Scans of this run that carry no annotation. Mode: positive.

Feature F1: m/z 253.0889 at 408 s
59.0612 100
108.9268 7
116.9681 42
168.9836 4
195.0359 43

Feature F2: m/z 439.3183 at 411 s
57.0707 4
58.0504 3
69.0705 4
71.0862 5
81.0702 8
90.9771 5
92.0207 6
93.0703 4
95.0863 5
109.1015 4
149.0239 5
150.0264 4
370.3798 4
439.3170 100

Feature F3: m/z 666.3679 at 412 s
57.0707 14
69.0350 5
83.0497 6
147.1166 12
159.0804 4
215.1427 7
223.0515 32
241.0617 5
244.9968 6
271.2050 7
279.1142 13
335.1765 5
397.0590 3
433.1534 13
453.1218 11
509.1851 18
565.2479 6
621.3098 100
622.3131 14
666.3669 21

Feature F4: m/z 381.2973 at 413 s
57.0705 3
70.0658 4
92.0207 17
108.1424 4
109.9068 4
194.8238 4
327.2610 5
346.0093 5
381.2972 100

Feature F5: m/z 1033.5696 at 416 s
217.0178 10
301.1408 6
413.2658 78
414.2694 6
643.2917 100
644.2956 14

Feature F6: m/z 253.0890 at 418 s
59.0612 100
108.9268 14
116.9681 46
132.9629 4
150.9552 3
168.9840 7
195.0360 52

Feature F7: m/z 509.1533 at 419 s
57.0706 27
80.9479 4
92.0182 6
92.0234 9
104.1070 4
141.0697 6
143.0856 6
146.1040 4
159.0796 7
175.0163 7
188.7812 5
223.0516 100
238.2659 4
241.0622 9
279.1140 10
338.1596 4
397.0602 9
407.9766 4
426.7579 5
453.1220 23

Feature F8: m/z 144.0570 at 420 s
61.0292 6
62.9298 21
84.0813 5
84.9602 11
92.0223 8
103.9558 9
121.9662 100
126.0911 10
144.0567 20

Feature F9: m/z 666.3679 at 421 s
57.0707 14
69.0358 3
83.0497 4
147.1167 11
159.0802 4
215.1428 4
223.0517 27
241.0618 4
244.9976 6
271.2054 6
279.1143 13
335.1765 5
433.1535 11
453.1209 9
509.1856 17
565.2477 6
621.3103 100
622.3139 17
666.3678 24

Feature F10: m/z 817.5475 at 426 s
116.9681 48
117.9713 5
163.1116 21
195.0359 59
196.0393 15
203.1427 7
219.1741 100
220.1774 5
576.2704 4
632.3318 5

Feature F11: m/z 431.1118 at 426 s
60.0816 23
92.0215 7
116.9682 100
134.9787 8
195.0361 71
237.0829 66

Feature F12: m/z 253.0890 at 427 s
59.0612 100
108.9268 34
116.9681 50
126.9372 8
132.9626 10
150.9557 4
168.9837 27
195.0360 44

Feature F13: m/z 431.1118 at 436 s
116.9681 100
134.9784 10
195.0361 86
237.0828 77
413.3399 4

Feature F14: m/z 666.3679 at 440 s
57.0706 11
69.0349 3
92.0203 13
147.1167 11
193.0440 3
217.0179 4
223.0523 22
271.2031 4
279.1144 15
335.1763 4
433.1536 6
471.3400 4
509.1826 15
565.2438 5
621.3094 100
622.3138 20
666.3651 15

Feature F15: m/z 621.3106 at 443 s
57.0707 41
67.0955 5
73.0295 5
141.0691 8
147.0205 8
147.1164 13
165.0305 6
184.0732 62
215.1443 11
223.0513 100
241.0616 24
264.1684 7
271.2060 29
279.1150 49
290.8791 7
297.1251 7
335.1758 13
433.1541 8
453.1209 34
509.1859 41
528.2817 7
533.1158 7
565.2465 25
621.3096 56

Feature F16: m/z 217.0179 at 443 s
80.9484 4
92.0210 12
104.9186 3
217.0177 100

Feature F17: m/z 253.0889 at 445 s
59.0612 100
67.0550 3
81.0705 3
108.9268 36
116.9682 47
126.9370 6
132.9628 8
168.9839 18
195.0360 42

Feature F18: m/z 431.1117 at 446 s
116.9681 100
134.9785 9
195.0360 87
237.0827 75
358.3073 8

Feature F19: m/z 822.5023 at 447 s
81.0366 5
86.0970 9
124.9999 9
152.0060 6
184.0733 57
203.1432 9
219.1741 93
343.1666 6
386.1673 100
490.4732 5
604.3337 22
675.4018 5
749.5278 5
822.4999 89

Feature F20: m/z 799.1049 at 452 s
92.0207 5
184.0734 13
217.0178 100
411.0467 27

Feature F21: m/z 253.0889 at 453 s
59.0612 100
108.9267 32
116.9682 47
126.9374 7
132.9630 13
150.9559 4
168.9840 21
193.0021 5
195.0359 44

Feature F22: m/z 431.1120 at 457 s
116.9681 100
134.9783 8
195.0361 93
237.0827 78

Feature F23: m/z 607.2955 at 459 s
89.0602 5
92.0228 10
184.0732 15
217.0178 100
301.1400 3
413.2657 69
414.2715 4

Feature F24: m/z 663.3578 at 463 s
57.0705 5
92.0219 14
188.0936 3
217.0178 100
327.0786 25
334.1759 4
383.1396 19
399.7862 4
439.2020 22
469.3278 77
470.3321 4
495.2647 30
551.3303 13
551.5547 5
607.3885 17
633.4330 4

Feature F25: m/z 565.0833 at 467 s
89.0602 7
104.1075 4
116.9682 62
118.9840 4
133.0859 3
159.0146 3
195.0360 100
268.9489 7
310.9971 5
329.0069 9
371.0540 66
372.0577 3

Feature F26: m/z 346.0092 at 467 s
70.0658 24
89.0604 5
92.0225 5
97.0764 3
99.0918 11
112.0997 81
114.9715 4
116.9870 3
131.0030 3
154.0186 3
158.0138 5
172.0290 20
177.0065 3
183.9930 9
186.0081 9
186.0444 18
199.0154 3
200.9718 4
212.0243 13
214.0395 4
217.0272 27
229.9981 4
230.0349 10
243.0064 10
258.0290 40
302.0191 100
346.0094 34

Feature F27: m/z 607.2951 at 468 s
89.0601 4
92.0192 5
92.0242 4
165.0910 18
184.0735 24
217.0177 100
217.0380 4
218.0213 5
413.2654 51
414.2738 3

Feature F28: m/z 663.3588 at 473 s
57.0706 5
82.0995 3
86.0967 3
90.9862 3
113.9196 4
184.0729 37
217.0177 100
327.0783 23
383.1396 14
439.2033 20
469.3268 63
470.3287 7
495.2634 47
551.3260 19
607.3890 7

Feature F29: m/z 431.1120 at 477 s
116.9681 100
134.9786 8
165.0908 6
195.0358 83
237.0826 65

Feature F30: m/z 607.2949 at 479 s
89.0602 13
95.0861 3
133.0858 4
183.8774 3
217.0178 100
301.1374 3
385.2231 4
413.2661 45
429.2797 4

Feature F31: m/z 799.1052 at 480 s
86.0969 5
92.0226 4
184.0732 29
217.0178 100
411.0462 25

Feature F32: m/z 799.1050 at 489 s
184.0731 11
217.0177 100
411.0463 29

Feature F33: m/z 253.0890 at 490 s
59.0612 100
108.9268 34
116.9682 46
126.9371 7
132.9629 11
150.9559 4
168.9840 22
193.0031 4
195.0361 46

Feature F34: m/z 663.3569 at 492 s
92.0238 8
217.0179 100
327.0778 11
383.1401 15
439.2025 16
469.3287 61
470.3304 6
495.2663 31
506.6810 3
551.3244 12
607.3926 11

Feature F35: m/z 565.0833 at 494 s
89.0602 7
116.9682 57
118.9838 4
133.0648 4
133.0858 3
159.0147 3
184.8558 3
195.0360 100
196.0395 3
268.9494 7
310.9961 7
329.0070 11
371.0540 71
372.0570 3

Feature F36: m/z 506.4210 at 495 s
57.0707 4
59.0612 72
60.0815 100
71.0863 5
85.1017 5
92.0203 3
107.0856 3
116.9682 3
149.0231 9
195.0360 9
506.4262 5

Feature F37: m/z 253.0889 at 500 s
59.0612 100
81.0704 3
108.9268 32
116.9682 46
126.9373 6
132.9629 12
168.9838 22
195.0359 45

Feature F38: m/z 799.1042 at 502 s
86.0969 6
92.0202 4
124.9997 3
184.0732 27
217.0177 100
411.0467 25

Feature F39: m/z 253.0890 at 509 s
59.0612 100
108.9268 42
116.9682 51
126.9374 7
132.9632 12
150.9556 5
168.9838 26
195.0361 49

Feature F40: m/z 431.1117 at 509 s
85.0654 3
116.9681 100
134.9786 8
152.9886 3
195.0359 85
237.0827 85

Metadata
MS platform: Q-Exactive MS
Study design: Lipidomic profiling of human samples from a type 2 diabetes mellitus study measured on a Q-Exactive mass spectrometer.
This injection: run type: pooled QC
Data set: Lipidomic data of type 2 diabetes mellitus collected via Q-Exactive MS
